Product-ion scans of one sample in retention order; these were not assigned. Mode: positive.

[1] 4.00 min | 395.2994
86.104 (32), 95.092 (20), 120.086 (36), 121.105 (18), 130.091 (16), 131.092 (17), 133.105 (17), 135.086 (16), 147.084 (18), 147.120 (15), 149.064 (19), 149.138 (17), 159.123 (15), 163.080 (15), 167.075 (22), 175.082 (15), 187.120 (20), 225.168 (18), 229.128 (17), 271.174 (22), 280.089 (22), 342.245 (40), 359.274 (36), 360.260 (20), 375.268 (15), 377.283 (100), 378.283 (18), 393.237 (15)

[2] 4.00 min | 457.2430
70.072 (21), 86.103 (27), 107.055 (27), 110.077 (13), 120.086 (21), 126.097 (34), 143.123 (10), 144.107 (23), 148.118 (13), 149.066 (9), 159.098 (11), 180.106 (17), 183.154 (15), 187.149 (12), 199.186 (23), 206.124 (100), 207.125 (14), 218.087 (15), 220.138 (9), 227.181 (12), 229.158 (81), 251.143 (52), 291.171 (12), 292.166 (12), 309.184 (59), 310.187 (10), 454.231 (15), 455.238 (13)

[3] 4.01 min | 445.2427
72.088 (6), 137.065 (72), 138.069 (6), 179.075 (14), 206.122 (3), 249.164 (2), 250.148 (100), 251.152 (17), 267.175 (68), 268.178 (12), 445.236 (8)

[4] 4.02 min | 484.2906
100.081 (2), 107.054 (8), 110.077 (6), 114.097 (5), 149.066 (5), 156.082 (7), 159.122 (2), 171.123 (2), 171.154 (9), 188.179 (2), 205.138 (4), 206.123 (100), 207.126 (15), 277.195 (19), 278.200 (4), 318.222 (46), 319.215 (17), 320.215 (4), 336.233 (44), 337.235 (9), 438.300 (5), 439.298 (2), 482.290 (7)

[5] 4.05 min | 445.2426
72.089 (5), 86.103 (4), 107.055 (7), 120.086 (7), 122.041 (5), 124.085 (6), 130.128 (6), 133.106 (4), 137.065 (59), 138.068 (7), 140.076 (13), 151.080 (4), 168.071 (5), 179.074 (13), 185.099 (8), 206.122 (20), 207.126 (11), 250.148 (100), 251.152 (20), 253.160 (10), 255.116 (4), 267.175 (75), 268.181 (10), 277.188 (4), 278.181 (6), 295.206 (10), 443.274 (4), 445.238 (9)

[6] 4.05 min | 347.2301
95.093 (4), 107.091 (5), 117.075 (4), 119.092 (6), 131.093 (7), 133.106 (5), 135.121 (4), 143.090 (4), 145.107 (9), 147.122 (8), 151.081 (4), 157.106 (8), 159.122 (12), 161.138 (9), 171.121 (6), 173.135 (4), 203.112 (4), 228.052 (15), 251.184 (5), 253.198 (5), 265.202 (5), 273.172 (100), 274.175 (13), 309.092 (4), 311.205 (8), 327.107 (4), 329.214 (8), 345.193 (76)

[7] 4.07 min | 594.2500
126.028 (22), 159.123 (4), 199.153 (6), 208.069 (20), 209.137 (6), 213.169 (6), 227.148 (17), 227.184 (4), 229.163 (4), 241.200 (3), 253.163 (5), 317.230 (6), 319.246 (13), 335.241 (39), 336.244 (11), 337.257 (45), 338.260 (8), 352.161 (6), 353.252 (11), 354.254 (3), 460.255 (33), 461.257 (10), 462.270 (100), 463.273 (22), 464.272 (5), 478.265 (49), 479.269 (14), 480.278 (12)

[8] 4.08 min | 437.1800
72.088 (3), 89.067 (3), 126.027 (3), 145.108 (2), 206.121 (3), 256.140 (2), 275.179 (2), 310.135 (3), 318.054 (3), 334.073 (2), 348.089 (5), 349.079 (8), 350.079 (3), 366.100 (10), 367.097 (2), 378.101 (100), 379.104 (25), 380.108 (3), 420.146 (40), 421.148 (8), 437.175 (11)

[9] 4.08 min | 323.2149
79.061 (9), 81.077 (5), 85.072 (5), 86.102 (5), 91.062 (5), 93.077 (8), 95.090 (5), 103.081 (28), 105.073 (7), 107.055 (7), 107.090 (6), 109.070 (8), 117.098 (5), 119.090 (20), 121.105 (6), 131.076 (100), 132.084 (5), 133.080 (6), 133.108 (15), 135.086 (6), 145.106 (6), 147.119 (9), 149.102 (7), 151.079 (5), 159.123 (5), 160.081 (13), 161.135 (5), 182.123 (17)

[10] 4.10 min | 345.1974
273.171 (100), 274.175 (11), 275.175 (2)

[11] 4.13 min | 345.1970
273.172 (100), 274.175 (11)

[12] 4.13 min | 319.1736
95.091 (3), 103.080 (3), 105.073 (3), 106.072 (5), 119.090 (4), 120.086 (5), 121.105 (4), 124.082 (6), 126.097 (4), 131.077 (9), 132.089 (5), 134.066 (20), 135.074 (6), 136.080 (4), 138.096 (3), 143.092 (3), 145.107 (7), 148.081 (100), 149.086 (10), 166.091 (62), 167.093 (3), 176.077 (16), 177.080 (3), 194.086 (51), 195.092 (5), 259.150 (5), 273.166 (3), 299.205 (3)

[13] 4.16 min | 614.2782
126.027 (5), 148.009 (17), 208.068 (5), 213.169 (3), 227.148 (5), 227.184 (3), 319.244 (8), 337.256 (30), 338.263 (6), 395.257 (14), 462.270 (100), 463.272 (27), 464.275 (7), 480.280 (18), 481.246 (4), 481.282 (5), 484.251 (19), 498.290 (9), 500.216 (7), 502.259 (22), 516.306 (3), 518.223 (4), 520.271 (24), 536.238 (23), 537.241 (6), 538.241 (3), 538.284 (4), 611.359 (4)

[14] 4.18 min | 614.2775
126.028 (6), 148.009 (17), 185.137 (3), 208.069 (3), 227.146 (3), 319.248 (5), 337.257 (24), 338.261 (6), 359.234 (3), 395.259 (13), 462.270 (100), 463.274 (21), 464.270 (8), 480.279 (15), 481.251 (3), 481.283 (6), 484.252 (22), 498.291 (8), 500.214 (5), 502.262 (22), 503.263 (4), 518.228 (4), 520.275 (23), 536.239 (19), 537.241 (5), 538.285 (6), 611.354 (5), 612.359 (3)

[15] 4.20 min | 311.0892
92.056 (22), 93.061 (2), 108.050 (37), 109.053 (3), 110.066 (2), 125.064 (2), 127.056 (4), 141.059 (4), 154.067 (11), 155.074 (8), 156.017 (39), 156.082 (100), 157.020 (2), 157.085 (6), 173.064 (8), 218.027 (7), 230.085 (4), 245.108 (12), 311.085 (19)

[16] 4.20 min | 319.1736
106.071 (5), 120.086 (4), 124.082 (7), 132.086 (4), 134.066 (20), 135.073 (7), 136.080 (7), 148.081 (100), 149.086 (13), 150.094 (2), 166.092 (59), 167.095 (5), 176.075 (16), 177.080 (3), 194.086 (70), 195.090 (7), 259.147 (3), 273.164 (3)

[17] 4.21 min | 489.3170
70.073 (3), 86.103 (35), 116.076 (25), 120.086 (60), 121.090 (5), 124.085 (2), 138.098 (8), 145.106 (2), 159.124 (2), 168.071 (10), 175.121 (3), 182.089 (5), 199.186 (4), 229.160 (27), 230.161 (5), 233.170 (100), 234.173 (18), 261.164 (49), 262.167 (8), 263.142 (3), 271.112 (2), 286.110 (2), 289.123 (3), 345.148 (14), 346.151 (5), 349.143 (17), 350.147 (5), 487.351 (6)

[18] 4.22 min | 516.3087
121.106 (7), 126.028 (100), 145.106 (7), 147.122 (14), 159.122 (26), 161.138 (23), 173.138 (10), 175.117 (8), 175.153 (9), 185.137 (10), 199.153 (17), 208.069 (21), 209.136 (7), 213.168 (16), 227.148 (10), 241.164 (8), 309.263 (7), 314.147 (7), 319.246 (29), 320.249 (8), 337.257 (68), 338.258 (25), 355.267 (30), 356.269 (8), 462.271 (85), 463.273 (28), 480.281 (34), 481.282 (10)

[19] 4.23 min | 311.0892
92.056 (27), 93.061 (3), 108.050 (45), 109.053 (4), 110.066 (4), 125.064 (3), 126.072 (2), 127.055 (4), 141.059 (5), 154.066 (12), 155.074 (10), 156.017 (44), 156.082 (100), 157.085 (6), 158.013 (2), 173.063 (9), 218.027 (9), 230.084 (6), 245.108 (10), 311.085 (18)

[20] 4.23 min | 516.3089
126.028 (100), 145.106 (7), 147.122 (14), 159.122 (25), 161.138 (27), 173.137 (9), 175.117 (8), 175.153 (9), 177.133 (7), 185.137 (8), 199.152 (13), 208.069 (21), 213.169 (13), 227.148 (8), 227.184 (7), 300.130 (8), 309.260 (8), 314.145 (7), 319.246 (24), 320.250 (8), 337.257 (74), 338.260 (20), 355.267 (28), 356.270 (10), 462.271 (72), 463.274 (25), 480.280 (28), 481.284 (9)

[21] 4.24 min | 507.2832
85.035 (10), 93.076 (3), 107.092 (3), 109.107 (2), 119.091 (7), 123.086 (4), 126.028 (33), 137.102 (8), 144.107 (12), 162.118 (5), 175.153 (12), 176.155 (2), 185.138 (9), 193.165 (4), 203.148 (20), 204.151 (3), 221.158 (37), 222.162 (6), 323.189 (4), 328.160 (3), 346.172 (6), 381.278 (12), 382.262 (76), 383.266 (17), 384.269 (2), 435.260 (5), 448.203 (3), 507.277 (100)

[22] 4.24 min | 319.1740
83.092 (13), 108.087 (64), 119.090 (6), 121.106 (5), 122.103 (5), 124.081 (7), 126.097 (22), 132.087 (5), 134.067 (13), 135.073 (6), 136.082 (79), 145.107 (6), 148.081 (54), 149.085 (14), 150.097 (100), 151.082 (12), 157.107 (8), 159.123 (7), 166.091 (42), 167.093 (6), 168.107 (63), 176.077 (10), 178.091 (41), 194.087 (38), 196.102 (21), 199.994 (7), 233.167 (10), 275.179 (7)

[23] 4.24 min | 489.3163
70.073 (9), 86.102 (53), 116.075 (31), 120.086 (57), 121.087 (8), 159.097 (10), 183.153 (15), 184.080 (9), 185.170 (22), 199.186 (14), 211.150 (14), 213.165 (16), 229.159 (38), 233.169 (100), 234.173 (20), 255.117 (8), 261.164 (51), 263.145 (69), 264.148 (16), 273.126 (9), 279.177 (12), 313.121 (8), 345.149 (21), 349.143 (10), 361.142 (13), 444.215 (18), 486.313 (8), 487.348 (12)

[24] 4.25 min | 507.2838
85.035 (14), 107.091 (3), 109.108 (4), 119.091 (9), 120.091 (3), 121.106 (4), 123.086 (5), 126.028 (37), 133.108 (3), 137.102 (8), 144.107 (13), 161.138 (4), 162.117 (3), 175.153 (13), 185.138 (15), 193.164 (5), 203.148 (19), 220.173 (3), 221.158 (36), 222.161 (7), 323.190 (4), 328.164 (4), 346.172 (5), 381.277 (12), 382.262 (80), 383.266 (20), 435.259 (12), 507.277 (100)

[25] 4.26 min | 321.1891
83.092 (16), 93.076 (7), 105.077 (7), 106.067 (6), 107.091 (8), 108.086 (55), 120.088 (7), 126.097 (20), 131.091 (6), 132.088 (8), 133.107 (8), 134.067 (10), 136.081 (53), 137.100 (6), 147.121 (8), 148.081 (58), 150.097 (100), 151.080 (17), 151.099 (8), 164.073 (6), 166.092 (30), 168.108 (65), 169.110 (6), 176.077 (9), 178.092 (23), 194.086 (32), 196.101 (24), 261.165 (7)

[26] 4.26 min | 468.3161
86.103 (4), 110.077 (50), 111.081 (3), 124.080 (3), 135.123 (3), 147.122 (4), 156.082 (100), 157.084 (8), 159.123 (2), 180.108 (19), 181.108 (2), 213.165 (4), 241.162 (2), 271.210 (3), 285.166 (4), 303.177 (4), 343.173 (3), 344.177 (19), 345.183 (18), 420.287 (2), 422.304 (4), 466.297 (9)

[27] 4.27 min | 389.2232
95.058 (3), 95.092 (3), 105.077 (5), 107.091 (4), 109.107 (2), 120.086 (3), 121.107 (6), 123.088 (4), 123.123 (3), 135.086 (4), 135.123 (5), 145.108 (4), 147.122 (3), 157.106 (3), 159.122 (3), 167.117 (2), 185.138 (3), 197.138 (3), 301.217 (3), 317.198 (100), 318.200 (14), 319.204 (4), 331.212 (6), 335.232 (2), 344.116 (4), 353.251 (2), 387.266 (4), 389.218 (96)

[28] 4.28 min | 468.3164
83.068 (2), 95.066 (3), 95.092 (2), 99.087 (2), 110.077 (46), 111.080 (4), 124.082 (4), 125.102 (3), 145.106 (3), 147.123 (3), 156.082 (100), 157.084 (7), 180.108 (23), 187.149 (6), 188.153 (3), 213.164 (3), 271.211 (3), 303.175 (3), 342.157 (3), 343.165 (2), 344.177 (9), 345.182 (8), 420.285 (5), 422.306 (13), 423.306 (5), 466.241 (2), 466.294 (12), 468.310 (65)

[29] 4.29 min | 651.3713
116.076 (29), 120.087 (16), 229.159 (41), 246.118 (26), 264.127 (100), 265.130 (15), 274.113 (14), 279.139 (50), 282.139 (57), 311.180 (39), 339.176 (16), 341.188 (62), 342.191 (16), 359.200 (84), 360.204 (17), 369.184 (60), 377.210 (49), 387.195 (44), 388.196 (15), 392.222 (44), 395.221 (18), 405.205 (59), 452.257 (18), 482.265 (21), 518.288 (38), 534.197 (17), 536.236 (18), 552.212 (16)

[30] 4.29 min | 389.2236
104.076 (8), 105.076 (11), 107.091 (7), 109.109 (9), 119.092 (8), 120.087 (7), 121.107 (12), 123.122 (8), 130.070 (13), 133.105 (9), 135.086 (10), 135.122 (9), 145.107 (7), 147.123 (10), 149.138 (7), 157.107 (9), 159.123 (11), 161.066 (10), 161.140 (11), 175.154 (9), 253.090 (16), 285.117 (19), 317.197 (100), 318.199 (15), 331.210 (17), 332.212 (7), 344.115 (7), 371.264 (8)

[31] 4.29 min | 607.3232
116.078 (2), 120.086 (3), 206.121 (2), 263.144 (4), 299.141 (3), 330.162 (2), 331.165 (4), 343.168 (4), 358.157 (17), 359.164 (100), 360.167 (22), 361.171 (3), 421.235 (2), 462.272 (2), 464.220 (10), 465.226 (9), 466.233 (13), 467.244 (6), 468.251 (5), 482.231 (14), 483.238 (12), 484.246 (4), 485.257 (2), 589.303 (5), 590.310 (3), 591.321 (4)

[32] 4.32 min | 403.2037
86.104 (2), 93.076 (3), 107.089 (3), 120.086 (9), 121.102 (3), 131.092 (2), 133.106 (2), 145.105 (4), 162.115 (2), 173.138 (3), 175.117 (2), 181.113 (2), 209.107 (5), 273.138 (2), 273.171 (7), 308.176 (2), 331.176 (100), 332.179 (19), 333.184 (3), 345.193 (9), 348.294 (3), 365.320 (2), 383.331 (2)

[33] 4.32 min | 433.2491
119.091 (2), 124.045 (3), 157.106 (2), 159.097 (2), 193.102 (2), 193.127 (2), 247.092 (3), 271.210 (2), 303.179 (3), 361.223 (97), 362.227 (20), 433.245 (100)

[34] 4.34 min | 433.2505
120.087 (2), 124.046 (2), 130.070 (2), 131.089 (2), 144.086 (2), 159.096 (5), 180.106 (2), 229.079 (2), 247.089 (4), 255.154 (2), 272.179 (2), 351.186 (5), 361.224 (100), 362.227 (17), 369.198 (4), 375.243 (3)

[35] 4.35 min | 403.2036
93.076 (4), 95.093 (2), 107.091 (3), 109.106 (5), 119.089 (3), 120.086 (7), 123.124 (4), 131.092 (2), 133.106 (3), 143.092 (3), 145.108 (5), 147.121 (4), 157.105 (3), 159.122 (3), 173.138 (3), 185.099 (3), 187.117 (3), 198.094 (5), 209.108 (3), 217.166 (3), 223.162 (3), 226.091 (5), 273.173 (10), 331.177 (98), 332.179 (17), 345.193 (9), 348.294 (3), 403.198 (100)

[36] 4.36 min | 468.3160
83.066 (2), 93.077 (2), 95.066 (4), 107.091 (2), 109.107 (3), 110.077 (63), 111.080 (4), 112.092 (2), 149.137 (3), 156.082 (100), 157.085 (9), 180.107 (4), 277.222 (2), 342.161 (3), 422.305 (21), 423.308 (7), 424.314 (2), 466.293 (4), 468.310 (96)

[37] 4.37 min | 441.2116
117.040 (4), 145.034 (34), 146.037 (3), 149.065 (4), 177.060 (100), 178.063 (12), 248.132 (2), 251.183 (4), 265.160 (9), 266.162 (2), 269.193 (5)

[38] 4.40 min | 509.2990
85.035 (21), 95.091 (3), 121.106 (3), 126.028 (40), 144.108 (14), 162.119 (4), 177.169 (8), 187.152 (4), 195.180 (9), 223.175 (3), 240.201 (4), 241.185 (4), 259.195 (27), 260.199 (4), 297.211 (15), 298.212 (3), 325.204 (7), 330.178 (15), 331.181 (3), 343.168 (3), 343.217 (4), 348.187 (9), 383.294 (13), 384.278 (87), 385.144 (2), 385.283 (24), 386.283 (3), 509.292 (100)

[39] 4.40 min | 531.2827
119.093 (6), 120.087 (8), 126.027 (11), 144.107 (11), 148.010 (100), 164.112 (6), 245.160 (5), 262.182 (19), 343.169 (6), 346.201 (8), 347.186 (24), 348.190 (6), 370.169 (16), 402.195 (11), 404.294 (19), 405.291 (8), 406.260 (18), 406.310 (6), 407.268 (7), 450.298 (41), 451.304 (12), 468.257 (8), 472.202 (24), 473.206 (12), 486.264 (28), 487.267 (10), 514.261 (17), 531.276 (90)

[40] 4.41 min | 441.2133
84.087 (5), 107.055 (9), 110.077 (7), 119.092 (7), 120.086 (7), 131.080 (6), 133.106 (8), 137.063 (7), 145.034 (29), 149.065 (6), 151.116 (7), 156.083 (6), 157.107 (9), 159.093 (7), 161.139 (6), 177.060 (100), 178.059 (11), 206.124 (6), 213.172 (6), 241.198 (5), 251.183 (9), 269.195 (22), 270.195 (6), 289.162 (5), 323.092 (8), 369.067 (7), 387.086 (11), 439.290 (5)

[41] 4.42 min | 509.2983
85.035 (22), 126.028 (45), 130.093 (6), 144.107 (13), 162.119 (5), 177.169 (10), 180.106 (16), 183.194 (5), 195.179 (7), 240.201 (5), 241.187 (7), 255.173 (14), 259.195 (25), 297.210 (12), 325.204 (8), 330.177 (14), 331.174 (6), 337.180 (9), 343.168 (9), 348.190 (9), 383.296 (11), 384.278 (87), 385.281 (19), 471.287 (10), 489.296 (6), 507.266 (7), 507.317 (8), 509.292 (100)

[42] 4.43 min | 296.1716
81.063 (8), 83.093 (9), 96.087 (18), 105.076 (8), 106.072 (7), 107.056 (7), 110.065 (48), 119.092 (10), 124.081 (100), 125.089 (47), 126.096 (13), 132.085 (8), 136.083 (28), 148.084 (8), 164.076 (39), 180.107 (17), 210.120 (7), 211.127 (46), 212.134 (17), 225.143 (33), 226.148 (10), 269.132 (25), 270.140 (21), 271.149 (21), 283.149 (22), 284.153 (9), 285.164 (100), 286.170 (20)

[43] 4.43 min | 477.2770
85.034 (2), 107.092 (3), 109.108 (2), 116.077 (2), 119.092 (2), 120.087 (4), 124.081 (2), 125.087 (2), 145.106 (2), 147.120 (2), 149.137 (3), 156.081 (3), 157.105 (3), 161.139 (2), 175.156 (2), 177.130 (2), 183.099 (3), 209.141 (3), 343.165 (3), 347.214 (2), 399.127 (3), 405.249 (88), 406.252 (20), 407.250 (4), 419.263 (4), 475.249 (3), 477.271 (100)

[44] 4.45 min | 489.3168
86.103 (25), 116.077 (26), 120.087 (49), 121.089 (4), 199.186 (2), 229.159 (18), 230.163 (3), 233.170 (100), 234.173 (19), 235.174 (2), 261.164 (45), 262.167 (9), 374.246 (3)

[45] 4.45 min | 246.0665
129.075 (2), 154.070 (3), 159.029 (3), 166.069 (5), 167.077 (3), 173.088 (3), 182.065 (14), 184.081 (4), 194.064 (7), 195.072 (2), 200.058 (3), 204.054 (4), 212.076 (6), 213.083 (3), 228.053 (100), 229.055 (10), 230.051 (4), 246.063 (6)

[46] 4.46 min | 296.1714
81.077 (18), 91.064 (16), 96.085 (29), 107.055 (37), 110.067 (92), 119.091 (18), 120.088 (14), 124.081 (58), 125.089 (43), 131.095 (17), 136.083 (42), 145.106 (26), 147.121 (15), 149.139 (15), 157.108 (15), 164.076 (50), 171.093 (14), 178.099 (15), 187.105 (16), 211.127 (62), 212.133 (21), 225.143 (28), 269.132 (27), 270.140 (20), 271.146 (18), 283.143 (27), 285.165 (100), 286.168 (23)

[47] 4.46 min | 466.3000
93.077 (3), 107.092 (5), 109.106 (3), 110.077 (32), 112.093 (4), 119.092 (3), 121.107 (3), 135.087 (3), 135.123 (4), 139.120 (3), 145.107 (3), 146.103 (3), 156.083 (36), 157.067 (3), 157.105 (3), 159.097 (4), 159.123 (5), 165.134 (4), 201.133 (3), 211.153 (3), 287.207 (4), 343.169 (6), 420.289 (39), 421.291 (12), 422.303 (13), 423.309 (4), 464.285 (4), 466.294 (100)

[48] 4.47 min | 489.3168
86.103 (39), 87.106 (3), 116.076 (29), 117.079 (2), 120.086 (63), 121.090 (5), 199.184 (2), 229.160 (17), 230.163 (2), 233.169 (100), 234.172 (18), 261.164 (42), 262.167 (9), 419.229 (3)

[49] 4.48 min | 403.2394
331.213 (100), 332.216 (16), 333.220 (2), 403.234 (83)

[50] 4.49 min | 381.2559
91.060 (11), 95.092 (11), 103.082 (24), 105.040 (11), 105.074 (9), 107.055 (9), 107.092 (15), 110.077 (9), 119.092 (23), 121.108 (13), 129.073 (11), 131.076 (100), 137.140 (8), 143.091 (17), 145.106 (10), 147.122 (10), 157.107 (15), 159.087 (9), 159.122 (9), 177.093 (8), 183.120 (9), 185.101 (13), 185.139 (22), 203.149 (8), 213.133 (41), 231.142 (48), 232.146 (10), 379.261 (21)

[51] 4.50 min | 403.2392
273.171 (2), 331.213 (100), 332.216 (16), 333.218 (2), 403.234 (75)

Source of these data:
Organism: Mus musculus
MS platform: impact
Preparation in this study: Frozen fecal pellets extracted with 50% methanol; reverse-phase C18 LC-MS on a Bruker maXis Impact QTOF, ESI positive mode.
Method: LC-MS C18 positive ESI, maXis Impact
Infection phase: pre
Time: day 0 post-infection
Latitude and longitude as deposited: 32.84 N, 117.26 W
Material: feces
Health: Chagas disease (infected)
Treatment: Trypanosoma cruzi infection (CL+Luc)
Extract: 50% methanol
Keywords: Chagas, fecal, Trypanosoma cruzi
Accession: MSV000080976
